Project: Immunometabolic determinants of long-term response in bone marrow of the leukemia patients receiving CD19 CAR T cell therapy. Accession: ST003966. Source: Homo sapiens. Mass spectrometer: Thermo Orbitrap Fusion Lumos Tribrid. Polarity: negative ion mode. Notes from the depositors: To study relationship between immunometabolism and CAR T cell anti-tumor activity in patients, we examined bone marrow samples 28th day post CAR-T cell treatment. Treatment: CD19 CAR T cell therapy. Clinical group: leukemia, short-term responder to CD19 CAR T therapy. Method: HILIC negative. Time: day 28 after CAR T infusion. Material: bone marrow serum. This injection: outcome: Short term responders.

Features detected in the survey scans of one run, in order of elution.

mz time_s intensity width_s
336.9643 487 9.6e4 5
336.9099 487 8.9e4 5
197.9632 487 8.6e4 6
358.8919 487 7.2e4 5
139.0262 487 7.2e4 5
418.9132 487 7.0e4 5
248.9604 487 6.7e4 7
118.0509 487 6.1e5 2
250.9816 488 1.8e5 7
364.0605 488 3.0e5 4
446.0638 488 1.3e5 3
175.0612 488 1.2e5 3
230.0646 488 1.0e5 10
271.0913 488 7.6e4 4
282.0571 489 3.6e5 10
214.0333 489 1.2e5 10
271.1024 489 6.8e4 7
173.0931 489 3.9e5 4
176.0096 489 3.1e5 10
423.0978 489 2.2e5 4
314.1336 489 9.4e4 4
505.1010 489 7.3e4 4
400.1315 490 7.2e5 3
341.0943 490 5.7e5 5
482.1349 490 3.0e5 3
541.1721 490 1.9e5 3
196.0283 490 1.1e5 6
275.0652 490 6.6e4 5
119.0542 490 9.9e5 5
203.0285 490 9.8e5 7
287.0103 490 5.4e5 4
369.9938 490 3.0e5 6
72.0090 490 1.1e5 5
317.0502 490 1.0e5 5
254.0258 490 8.3e4 6
288.0101 490 6.4e4 4
257.0869 491 3.8e5 3
298.1144 491 2.8e5 6
398.1271 491 1.2e5 3
300.1301 491 1.2e5 5
178.0067 491 1.0e5 10
116.0466 491 7.1e4 3
214.0390 491 6.9e4 7
267.1098 491 4.2e5 3
351.9831 491 1.8e5 6
256.0859 491 1.6e5 5
550.1727 491 9.1e4 3
266.0872 491 8.4e4 3
409.1321 492 3.4e5 3
350.0948 492 2.7e5 4
334.0633 492 2.6e5 7
418.1325 492 2.3e5 3
316.0527 492 1.1e5 7
326.0502 492 9.8e4 3
491.1353 492 9.8e4 4
185.0099 492 6.7e4 3
559.1728 492 6.6e4 3
209.0543 493 7.3e5 3
277.0918 493 3.2e5 3
291.0576 493 1.7e5 4
432.0978 493 1.1e5 4
359.0952 493 9.5e4 2
373.0607 493 9.2e4 4
165.0193 494 3.7e5 7
121.0295 494 2.4e5 55
132.0666 495 1.2e5 4
273.1069 495 5.9e4 3
365.1356 495 6.3e4 3
341.1090 496 9.6e4 3
276.9429 496 9.0e4 4
572.1155 496 6.2e4 3
336.9099 496 5.9e4 3
446.0637 497 9.7e4 7
215.1149 497 8.0e4 4
245.0432 497 2.5e5 4
397.1718 497 8.9e4 3
305.0232 498 4.2e5 13
215.0648 498 2.3e5 4
387.0264 498 2.2e5 12
241.0930 498 1.1e5 4
178.9838 498 9.2e4 11
339.2000 498 7.6e4 27
239.0773 498 6.2e4 3
196.9943 498 8.3e5 11
121.0444 498 7.3e5 4
155.0017 498 4.8e5 44
117.0193 498 4.6e5 4
173.9575 498 3.4e5 11
320.0341 498 3.3e5 4
303.0053 498 3.3e5 3
135.0299 498 2.9e5 6
215.0327 498 2.8e5 11
402.0373 498 2.6e5 4
247.9899 498 2.0e5 3
238.0309 498 1.7e5 5
154.9656 498 1.6e5 4
194.9059 498 1.6e5 14
163.0248 498 1.5e5 15
325.1844 498 1.5e5 29
221.0307 498 1.3e5 8
242.9840 498 1.3e5 3
252.9786 498 1.2e5 11
293.1144 498 1.0e5 3
191.0562 498 1.0e5 10
171.0388 498 1.0e5 4
77.0546 498 8.2e4 4
325.0170 498 7.8e4 3
264.9976 498 7.8e4 4
209.9341 498 7.5e4 11
297.1530 498 7.5e4 16
197.9938 498 7.4e4 12
347.0003 498 7.1e4 4
315.0962 498 6.9e4 3
170.0071 498 6.1e4 6
145.0142 499 8.5e5 4
154.9474 499 8.2e5 11
208.9346 499 7.5e5 11
116.9285 499 4.3e5 16
250.9816 499 3.5e5 11
232.9790 499 3.3e5 10
286.9120 499 3.3e5 13
210.9315 499 3.0e5 13
72.9931 499 2.8e5 54
174.9542 499 2.5e5 13
167.0210 499 2.0e5 13
311.1688 499 1.9e5 29
256.9908 499 1.7e5 3
362.1021 499 1.6e5 3
166.9837 499 1.2e5 6
139.0262 499 1.1e5 7
235.9536 499 1.0e5 11
484.0406 499 8.6e4 4
278.0005 499 8.3e4 12
103.0037 499 7.5e4 7
217.0484 499 7.1e4 14
272.8832 499 6.3e4 10
242.1762 499 6.2e4 52
417.0484 499 6.1e4 4
248.9993 499 4.2e5 4
331.0027 499 2.0e5 3
353.1455 499 1.2e5 3
413.0060 499 9.5e4 4
278.9727 499 6.3e4 3
166.9962 500 2.6e5 4
292.0675 501 1.3e5 4
288.9089 501 1.3e5 13
268.9014 501 6.7e4 13
290.0882 502 2.2e5 3
328.9591 502 8.5e4 12
440.9494 502 7.6e4 7
328.9979 502 6.8e4 14
256.9611 502 3.8e5 14
233.9243 502 2.0e5 26
259.1299 502 2.0e5 3
281.1119 502 1.3e5 3
379.1015 502 8.1e4 4
363.1151 502 7.0e4 3
198.9907 502 6.6e4 14
311.6661 503 1.6e5 3
236.9528 503 1.1e5 14
343.1247 503 8.9e4 4
171.0275 503 6.4e4 13
116.9724 503 1.2e5 13
358.8919 503 7.2e4 6
73.0296 504 6.1e5 2
241.0929 504 4.8e5 3
277.0695 504 2.0e5 3
276.9429 504 1.7e5 7
336.9099 504 1.2e5 6
279.0665 504 6.6e4 3
217.0030 504 3.2e5 16
418.9132 504 7.9e4 6
374.8948 504 6.1e4 6
189.0881 505 1.1e5 3
334.9387 505 8.6e4 7
396.9310 505 7.4e4 6
254.9067 505 6.2e4 6
139.0262 505 6.0e4 4
292.8916 505 3.2e5 9
254.9611 505 3.1e5 7
314.9282 505 2.1e5 6
358.9462 505 1.8e5 7
234.9213 505 1.8e5 16
232.0261 505 1.7e5 3
310.9022 505 1.6e5 7
98.9719 505 8.6e4 9
370.8688 505 6.9e4 7
234.9758 506 4.2e5 9
236.9713 506 1.5e5 9
292.9459 506 1.4e5 13
177.0405 506 1.1e5 4
336.9643 506 1.1e5 6
182.9886 506 9.4e4 86
286.9508 506 7.7e4 19
293.8911 506 6.4e4 7
262.9896 506 6.0e4 14
195.0887 506 4.5e5 3
246.0417 506 1.3e5 2
127.0511 507 9.5e5 2
164.0387 507 4.5e5 3
